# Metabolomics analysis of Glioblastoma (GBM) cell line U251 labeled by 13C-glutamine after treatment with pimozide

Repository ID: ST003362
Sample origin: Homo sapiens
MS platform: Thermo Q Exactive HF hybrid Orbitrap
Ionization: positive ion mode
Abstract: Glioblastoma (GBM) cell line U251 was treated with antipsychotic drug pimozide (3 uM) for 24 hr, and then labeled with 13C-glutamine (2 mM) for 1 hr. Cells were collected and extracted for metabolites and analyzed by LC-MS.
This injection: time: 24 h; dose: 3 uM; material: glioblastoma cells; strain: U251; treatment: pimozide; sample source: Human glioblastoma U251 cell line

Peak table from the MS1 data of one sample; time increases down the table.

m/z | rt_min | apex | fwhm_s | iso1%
227.043 | 1.65 | 2.7e5 | 1 | -
178.053 | 1.65 | 1.3e6 | 1 | -
139.050 | 1.65 | 1.0e6 | 1 | -
300.120 | 1.65 | 7.2e5 | 1 | -
675.604 | 1.65 | 6.5e5 | 1 | -
208.082 | 1.65 | 4.2e5 | 1 | -
301.168 | 1.65 | 4.1e5 | 1 | -
286.139 | 1.65 | 3.0e5 | 1 | -
85.028 | 1.65 | 2.4e5 | 1 | -
556.191 | 1.66 | 7.8e5 | 1 | -
63.234 | 1.66 | 7.8e5 | 1 | -
334.161 | 1.66 | 3.5e5 | 1 | -
484.276 | 1.66 | 1.2e6 | 1 | -
551.176 | 1.66 | 1.1e6 | 1 | -
542.067 | 1.66 | 9.4e5 | 1 | -
105.000 | 1.66 | 3.1e5 | 1 | -
299.171 | 1.66 | 7.1e5 | 1 | -
343.160 | 1.66 | 3.0e5 | 1 | -
166.053 | 1.67 | 5.7e5 | 2 | -
61.011 | 1.67 | 4.5e5 | 1 | -
126.745 | 1.67 | 7.1e5 | 1 | -
619.184 | 1.67 | 6.4e5 | 1 | -
238.075 | 1.67 | 6.3e5 | 2 | -
102.037 | 1.67 | 5.8e5 | 1 | -
153.057 | 1.67 | 4.5e5 | 1 | -
105.056 | 1.67 | 2.5e5 | 1 | -
288.202 | 1.67 | 9.6e5 | 1 | -
233.058 | 1.67 | 9.2e5 | 2 | -
348.043 | 1.67 | 7.6e5 | 2 | -
640.162 | 1.67 | 4.7e5 | 0 | -
255.083 | 1.67 | 4.7e5 | 2 | -
85.010 | 1.67 | 2.7e5 | 2 | -
126.750 | 1.67 | 2.4e5 | 1 | -
193.143 | 1.67 | 9.6e5 | 2 | -
131.016 | 1.67 | 7.8e5 | 1 | -
77.643 | 1.67 | 7.4e5 | 2 | -
233.101 | 1.67 | 4.1e5 | 1 | -
79.698 | 1.67 | 2.4e5 | 2 | -
247.140 | 1.67 | 1.0e6 | 2 | -
76.405 | 1.67 | 9.0e5 | 2 | -
162.022 | 1.67 | 6.1e5 | 2 | -
303.190 | 1.67 | 4.9e5 | 1 | -
75.798 | 1.67 | 3.3e5 | 1 | -
77.148 | 1.67 | 3.1e5 | 2 | -
88.058 | 1.68 | 7.8e5 | 12 | -
64.016 | 1.68 | 3.9e5 | 1 | -
76.529 | 1.68 | 3.2e5 | 1 | -
79.634 | 1.68 | 1.8e5 | 1 | -
298.417 | 1.68 | 2.0e5 | 1 | -
80.291 | 1.68 | 2.0e5 | 1 | -
75.196 | 1.68 | 1.9e5 | 1 | -
334.085 | 1.68 | 1.2e6 | 2 | -
117.074 | 1.68 | 5.1e5 | 3 | -
210.169 | 1.68 | 3.2e5 | 2 | -
75.070 | 1.68 | 2.9e5 | 1 | -
333.082 | 1.68 | 1.2e6 | 2 | -
156.076 | 1.68 | 1.0e6 | 4 | -
347.049 | 1.68 | 6.6e5 | 2 | -
80.948 | 1.68 | 3.6e5 | 1 | -
135.101 | 1.68 | 2.7e5 | 2 | -
659.136 | 1.69 | 7.5e5 | 2 | -
104.070 | 1.69 | 4.8e5 | 3 | -
79.050 | 1.69 | 3.1e5 | 1 | -
160.108 | 1.69 | 7.4e5 | 4 | -
123.080 | 1.69 | 5.8e5 | 13 | -
60.081 | 1.69 | 5.5e5 | 13 | -
290.081 | 1.69 | 3.0e5 | 2 | -
368.027 | 1.69 | 6.7e5 | 2 | -
280.091 | 1.69 | 5.1e5 | 2 | -
266.115 | 1.69 | 4.7e5 | 13 | -
188.175 | 1.69 | 3.7e5 | 3 | -
86.060 | 1.69 | 3.6e5 | 32 | -
306.092 | 1.69 | 8.3e5 | 2 | -
175.119 | 1.69 | 8.0e5 | 3 | -
114.066 | 1.69 | 4.3e5 | 2 | -
122.071 | 1.69 | 3.7e5 | 13 | -
669.169 | 1.69 | 2.7e5 | 2 | -
88.075 | 1.69 | 2.3e5 | 3 | -
660.139 | 1.69 | 2.0e5 | 2 | -
70.065 | 1.70 | 9.3e5 | 6 | -
147.076 | 1.70 | 2.4e5 | 2 | -
178.134 | 1.70 | 1.9e5 | 2 | -
169.376 | 1.70 | 1.8e5 | 1 | -
148.112 | 1.70 | 3.7e5 | 10 | -
354.051 | 1.70 | 2.2e5 | 1 | -
183.101 | 1.70 | 1.8e5 | 2 | -
129.066 | 1.70 | 1.4e6 | 5 | -
257.053 | 1.70 | 9.7e5 | 2 | 8
90.055 | 1.70 | 5.2e5 | 13 | -
390.009 | 1.70 | 2.5e5 | 2 | -
744.497 | 1.70 | 1.9e5 | 1 | -
379.053 | 1.70 | 1.0e6 | 2 | -
246.096 | 1.70 | 6.8e5 | 2 | -
203.223 | 1.70 | 5.7e5 | 2 | -
146.165 | 1.70 | 5.1e5 | 3 | -
328.074 | 1.70 | 4.0e5 | 2 | -
133.074 | 1.70 | 2.7e5 | 13 | -
105.110 | 1.70 | 2.1e5 | 3 | -
443.271 | 1.70 | 1.8e5 | 2 | -
224.114 | 1.71 | 4.6e5 | 2 | -
